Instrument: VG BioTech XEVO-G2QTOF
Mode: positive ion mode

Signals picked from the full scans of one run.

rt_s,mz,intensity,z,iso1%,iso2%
721,926.631,1.8e2,-,-,-
721,662.470,1.6e2,-,-,-
721,112.016,1.2e2,-,-,-
721,184.988,1.2e2,-,-,-
722,706.492,2.7e2,1,39,-
722,749.532,2.5e2,-,-,-
722,684.567,1.6e2,-,-,-
722,112.019,1.4e2,-,-,-
722,837.595,2.5e2,-,-,-
722,837.558,2.2e2,-,-,-
722,640.537,1.7e2,-,-,-
722,122.921,1.5e2,-,-,-
722,275.117,1.2e2,-,-,-
724,202.179,3.1e2,-,-,-
725,146.981,3.3e2,-,-,-
725,425.157,1.6e2,-,-,-
725,441.335,3.0e2,-,-,-
725,617.446,2.8e2,-,-,-
725,236.964,2.5e2,-,-,-
725,661.450,2.3e2,-,-,-
725,115.086,1.4e2,-,-,-
725,158.152,1.1e2,-,-,-
726,236.141,1.9e2,-,-,-
726,428.999,1.4e2,-,-,-
726,289.143,3.7e2,-,-,-
726,705.480,2.2e2,-,-,-
726,472.438,1.4e2,-,-,-
726,182.190,1.3e2,-,-,-
726,233.083,1.2e2,-,-,-
727,363.156,2.5e2,-,-,-
727,136.020,1.8e2,-,-,-
727,86.079,1.3e2,-,-,-
727,251.182,1.2e2,-,-,-
727,112.086,1.9e2,-,-,-
727,381.161,1.6e2,-,-,-
728,485.359,2.0e2,-,-,-
728,185.118,1.2e2,-,-,-
729,349.183,3.5e2,-,-,-
729,191.958,1.2e2,-,-,-
729,415.185,1.2e2,-,-,-
729,125.087,1.4e2,-,-,-
730,399.200,1.7e2,-,-,-
730,142.094,1.5e2,-,-,-
730,525.226,1.5e2,-,-,-
730,140.104,1.5e2,-,-,-
730,427.140,1.1e2,-,-,-
732,153.139,4.0e2,-,-,-
732,171.148,3.3e2,-,-,-
733,233.077,1.8e2,-,-,-
733,383.181,1.4e2,-,-,-
733,102.091,1.1e2,-,-,-
733,525.212,1.5e2,-,-,-
733,139.914,1.1e2,-,-,-
733,191.953,1.1e2,-,-,-
734,170.096,2.4e2,-,-,-
734,112.087,1.9e2,-,-,-
734,140.108,1.7e2,-,-,-
734,234.961,3.4e2,-,-,-
734,231.095,2.3e2,-,-,-
734,202.178,2.1e2,-,-,-
734,200.163,1.3e2,-,-,-
735,233.081,2.1e2,-,-,-
735,235.137,1.6e2,-,-,-
735,290.145,1.2e2,-,-,-
735,351.191,3.5e2,-,-,-
735,338.349,1.6e2,-,-,-
736,351.197,2.5e2,-,-,-
736,200.122,2.2e2,-,-,-
736,428.995,1.6e2,-,-,-
736,338.335,1.1e2,-,-,-
736,146.984,2.4e2,-,-,-
736,100.076,2.2e2,-,-,-
736,187.126,2.0e2,-,-,-
736,102.071,1.9e2,-,-,-
736,425.159,1.3e2,-,-,-
737,88.076,1.7e2,-,-,-
737,337.221,1.3e2,-,-,-
737,236.955,1.5e2,-,-,-
737,413.181,1.3e2,-,-,-
738,236.967,2.9e2,-,-,-
738,153.131,1.7e2,-,-,-
738,111.092,1.2e2,-,-,-
738,207.159,1.8e2,-,-,-
739,234.966,3.9e2,-,-,-
739,363.155,2.3e2,-,-,-
739,184.988,1.1e2,-,-,-
739,279.092,1.1e2,-,-,-
741,129.065,2.0e2,-,-,-
741,347.181,1.4e2,-,-,-
741,102.075,1.3e2,-,-,-
741,383.175,1.2e2,-,-,-
741,202.181,2.9e2,-,-,-
741,353.203,2.1e2,-,-,-
741,191.959,1.5e2,-,-,-
742,254.152,2.5e2,-,-,-
742,132.136,1.7e2,-,-,-
742,158.155,1.5e2,-,-,-
742,429.243,1.6e2,-,-,-
743,235.181,1.9e2,-,-,-
743,236.146,1.8e2,-,-,-
743,201.131,1.1e2,-,-,-
743,251.184,1.7e2,-,-,-
743,273.108,1.1e2,-,-,-
744,189.957,1.3e2,-,-,-
744,240.160,3.1e2,-,-,-
744,365.164,2.2e2,-,-,-
744,354.403,2.0e2,-,-,-
744,363.162,1.3e2,-,-,-
744,207.156,1.2e2,-,-,-
744,525.210,1.1e2,-,-,-
745,351.191,3.4e2,-,-,-
745,202.182,3.3e2,-,-,-
745,136.019,1.4e2,-,-,-
745,146.983,2.7e2,-,-,-
745,231.099,2.3e2,-,-,-
745,338.346,1.8e2,-,-,-
745,363.146,1.6e2,-,-,-
745,86.079,1.3e2,-,-,-
745,125.082,1.2e2,-,-,-
745,363.156,1.7e2,-,-,-
745,537.159,1.6e2,-,-,-
746,413.167,1.8e2,-,-,-
746,353.211,1.7e2,-,-,-
746,525.226,1.4e2,-,-,-
746,279.096,1.4e2,-,-,-
746,367.175,1.4e2,-,-,-
746,537.179,1.2e2,-,-,-
747,536.161,3.8e2,-,-,-
747,428.991,1.7e2,-,-,-
747,129.067,1.5e2,-,-,-
747,429.247,1.1e2,-,-,-
747,111.020,2.0e2,-,-,-
747,369.199,1.5e2,-,-,-
747,379.155,1.4e2,-,-,-
749,100.073,2.4e2,-,-,-
749,538.160,1.3e2,-,-,-
750,234.961,3.2e2,-,-,-
750,254.154,3.2e2,-,-,-
750,130.163,1.5e2,-,-,-
750,345.031,1.2e2,-,-,-
751,559.084,2.6e2,-,-,-
751,558.084,2.0e2,-,-,-
751,170.101,1.8e2,-,-,-
751,273.109,1.5e2,-,-,-
751,102.073,1.4e2,-,-,-
751,536.183,1.2e2,-,-,-
751,139.915,1.1e2,-,-,-
751,171.154,2.6e2,-,-,-
751,353.217,1.7e2,-,-,-
751,275.993,1.2e2,-,-,-
752,336.198,1.2e2,-,-,-
752,351.201,2.8e2,-,-,-
752,234.965,2.8e2,-,-,-
752,88.075,1.4e2,-,-,-
752,441.265,1.2e2,-,-,-
753,171.150,3.9e2,-,-,-
753,231.101,2.2e2,-,-,-
753,337.212,1.8e2,-,-,-
753,182.194,1.5e2,-,-,-
753,559.117,1.3e2,-,-,-
753,136.022,1.3e2,-,-,-
753,381.166,3.1e2,-,-,-
753,365.175,2.3e2,-,-,-
754,170.091,1.4e2,-,-,-
754,251.190,1.2e2,-,-,-
754,526.241,1.1e2,-,-,-
754,525.232,2.8e2,-,-,-
754,363.159,2.3e2,-,-,-
755,351.189,3.6e2,1,25,-
755,335.193,2.8e2,-,-,-
755,202.178,2.5e2,-,-,-
755,122.924,1.8e2,-,-,-
755,235.182,2.4e2,-,-,-
755,381.174,2.0e2,-,-,-
755,187.123,1.6e2,-,-,-
755,383.179,1.2e2,-,-,-
755,354.404,1.2e2,-,-,-
756,182.189,2.1e2,-,-,-
757,254.154,3.3e2,-,-,-
757,233.081,2.5e2,-,-,-
757,369.196,1.4e2,-,-,-
757,139.914,1.2e2,-,-,-
758,140.105,2.2e2,-,-,-
758,170.094,1.7e2,-,-,-
758,365.162,1.6e2,-,-,-
758,429.238,1.4e2,-,-,-
758,111.091,1.3e2,-,-,-
758,115.085,1.2e2,-,-,-
758,363.149,1.8e2,-,-,-
758,231.097,1.7e2,-,-,-
759,353.211,3.1e2,-,-,-
759,335.201,3.7e2,-,-,-
759,234.967,3.6e2,-,-,-
759,111.018,1.8e2,-,-,-
760,525.234,2.0e2,-,-,-
760,399.178,1.4e2,-,-,-
760,413.179,1.1e2,-,-,-
760,351.195,2.7e2,-,-,-
760,153.131,2.3e2,-,-,-
761,129.064,1.4e2,-,-,-
761,321.133,1.6e2,-,-,-
762,428.995,1.9e2,-,-,-
762,158.119,1.1e2,-,-,-
762,367.184,3.2e2,-,-,-
762,565.151,2.0e2,-,-,-
763,365.173,2.9e2,-,-,-
763,353.204,2.0e2,-,-,-
763,289.144,4.0e2,-,-,-
763,142.097,2.0e2,-,-,-
764,146.978,3.2e2,-,-,-
764,202.183,2.7e2,-,-,-
764,231.101,2.6e2,-,-,-
764,100.074,1.9e2,-,-,-
764,347.183,1.5e2,-,-,-
764,236.138,1.2e2,-,-,-
764,349.177,3.3e2,-,-,-
766,363.153,1.9e2,-,-,-
766,427.155,1.5e2,-,-,-
768,153.958,3.8e2,-,-,-
768,92.501,2.7e2,-,-,-
768,133.030,2.2e2,-,-,-
769,154.966,4.0e2,-,-,-
769,203.972,2.5e2,-,-,-
769,92.002,2.4e2,-,-,-
769,113.518,1.8e2,-,-,-
769,132.034,1.6e2,-,-,-
769,180.006,1.6e2,-,-,-
770,102.034,4.1e2,-,-,-
770,81.519,2.0e2,-,-,-
770,188.960,1.6e2,-,-,-
770,256.912,3.7e2,-,-,-
770,154.987,2.4e2,-,-,-
771,158.003,2.0e2,-,-,-
771,179.994,1.4e2,-,-,-
771,140.951,3.4e2,-,-,-
771,354.923,1.2e2,-,-,-
772,149.986,4.0e2,-,-,-
772,182.989,3.6e2,-,-,-
772,125.962,2.2e2,-,-,-
774,166.989,2.0e2,-,-,-
774,147.932,1.5e2,-,-,-
774,151.980,1.5e2,-,-,-
774,176.949,2.1e2,-,-,-
774,130.963,2.0e2,-,-,-
774,130.006,1.9e2,-,-,-
774,242.887,1.4e2,-,-,-
774,109.022,1.3e2,-,-,-
774,156.965,1.3e2,-,-,-
774,258.908,2.7e2,-,-,-
774,249.912,2.6e2,-,-,-
774,242.979,2.0e2,-,-,-
775,166.951,1.2e2,-,-,-
775,160.982,3.0e2,-,-,-
775,341.807,2.5e2,-,-,-
775,169.966,1.7e2,-,-,-
775,161.978,1.3e2,-,-,-
775,354.842,3.1e2,-,-,-
775,242.882,1.9e2,-,-,-
775,313.815,1.8e2,-,-,-
775,214.897,1.4e2,-,-,-
775,166.983,1.2e2,-,-,-
775,183.960,1.2e2,-,-,-
775,285.910,1.2e2,-,-,-
775,171.150,1.2e2,-,-,-
775,188.954,1.7e2,-,-,-
775,98.509,1.3e2,-,-,-
776,258.886,3.6e2,-,-,-
776,353.834,2.6e2,-,-,-
776,356.838,2.1e2,-,-,-
776,149.928,1.6e2,-,-,-
776,280.917,1.3e2,-,-,-
776,142.121,1.3e2,-,-,-
776,141.980,2.2e2,-,-,-
776,354.853,2.0e2,-,-,-
776,139.471,1.2e2,-,-,-
776,239.889,1.4e2,-,-,-
776,143.039,1.2e2,-,-,-
776,242.986,1.1e2,-,-,-
776,158.002,2.9e2,-,-,-
776,213.888,2.2e2,-,-,-
776,172.958,1.2e2,-,-,-
777,109.022,3.0e2,-,-,-
777,140.955,1.7e2,-,-,-
777,137.964,1.5e2,-,-,-
777,153.958,1.4e2,-,-,-
777,137.989,1.2e2,-,-,-
777,157.993,1.2e2,-,-,-
777,154.967,2.7e2,-,-,-
777,178.992,2.6e2,-,-,-
777,181.978,2.0e2,-,-,-
777,156.988,2.0e2,-,-,-
777,146.980,1.6e2,-,-,-
777,238.943,1.4e2,-,-,-
777,102.034,1.4e2,-,-,-
778,144.978,1.5e2,-,-,-
778,113.021,1.2e2,-,-,-
778,303.883,1.2e2,-,-,-
778,139.985,3.0e2,-,-,-
778,149.933,1.1e2,-,-,-
779,186.980,3.6e2,-,-,-
779,154.964,2.4e2,-,-,-
779,143.960,1.6e2,-,-,-
779,141.985,1.6e2,-,-,-
780,180.989,2.4e2,-,-,-
780,165.979,2.3e2,-,-,-
780,183.991,1.9e2,-,-,-
780,140.997,1.6e2,-,-,-
780,111.971,1.4e2,-,-,-
780,98.512,3.8e2,-,-,-
780,90.508,3.2e2,-,-,-
780,143.957,3.0e2,-,-,-
780,144.981,1.9e2,-,-,-
780,140.955,1.6e2,-,-,-
780,115.961,1.5e2,-,-,-
780,142.990,1.5e2,-,-,-
780,178.986,1.4e2,-,-,-
780,152.991,1.4e2,-,-,-
780,88.506,1.2e2,-,-,-
781,90.008,1.6e2,-,-,-
781,174.952,1.4e2,-,-,-
781,178.466,1.3e2,-,-,-
783,127.972,1.8e2,-,-,-
783,147.969,1.7e2,-,-,-
783,219.930,1.6e2,-,-,-
783,170.464,1.5e2,-,-,-
783,111.965,1.1e2,-,-,-
784,128.970,1.8e2,-,-,-
784,112.520,2.0e2,-,-,-
784,111.984,1.8e2,-,-,-
784,137.986,1.3e2,-,-,-
784,193.927,1.1e2,-,-,-
784,112.952,1.1e2,-,-,-
785,139.959,3.2e2,-,-,-
785,97.970,2.1e2,-,-,-
786,199.990,3.2e2,-,-,-
786,188.959,1.6e2,-,-,-
786,184.964,1.3e2,-,-,-
786,139.988,2.4e2,-,-,-
786,219.924,1.7e2,-,-,-
786,168.002,1.5e2,-,-,-
786,165.983,1.4e2,-,-,-
786,190.477,1.3e2,-,-,-
786,181.979,1.1e2,-,-,-
787,258.893,1.8e2,-,-,-
787,149.931,1.3e2,-,-,-
787,147.976,1.3e2,-,-,-
788,159.969,3.1e2,-,-,-
789,142.962,2.4e2,-,-,-
789,115.966,1.8e2,-,-,-
789,155.967,1.3e2,-,-,-
789,170.966,1.2e2,-,-,-
791,154.962,1.9e2,-,-,-
791,131.972,1.6e2,-,-,-
791,183.982,1.4e2,-,-,-
791,145.925,1.2e2,-,-,-
791,143.958,3.4e2,-,-,-
791,186.982,2.1e2,-,-,-
792,178.989,1.4e2,-,-,-
792,168.969,1.2e2,-,-,-
793,156.967,3.7e2,-,-,-
793,96.960,3.3e2,-,-,-
793,287.887,1.5e2,-,-,-
793,172.975,1.3e2,-,-,-
793,193.916,1.1e2,-,-,-
793,182.958,2.7e2,-,-,-
793,193.923,1.3e2,-,-,-
794,140.995,1.7e2,-,-,-
794,276.898,1.5e2,-,-,-
794,125.985,1.3e2,-,-,-
794,275.890,1.1e2,-,-,-
794,195.994,2.6e2,-,-,-
795,199.986,3.0e2,-,-,-
795,111.019,3.9e2,-,-,-
795,183.961,1.1e2,-,-,-
796,182.962,2.8e2,-,-,-
796,114.967,1.5e2,-,-,-
796,172.995,1.5e2,-,-,-
796,200.958,1.3e2,-,-,-
796,180.986,1.2e2,-,-,-
796,159.961,3.6e2,-,-,-
796,89.503,2.6e2,-,-,-
796,139.984,1.4e2,-,-,-
797,98.512,2.6e2,-,-,-
799,143.963,2.4e2,-,-,-
799,176.977,1.2e2,-,-,-
799,169.959,1.9e2,-,-,-
799,128.967,1.2e2,-,-,-
800,145.952,2.6e2,-,-,-
800,303.885,1.3e2,-,-,-
800,161.967,1.3e2,-,-,-
800,163.945,1.2e2,-,-,-
800,149.931,1.1e2,-,-,-
800,200.970,1.3e2,-,-,-
801,154.967,3.3e2,1,13,80
801,258.886,2.6e2,-,-,-
801,90.504,1.1e2,-,-,-
801,140.996,1.6e2,-,-,-
801,131.969,1.6e2,-,-,-
801,160.968,1.3e2,-,-,-
802,128.971,1.9e2,-,-,-
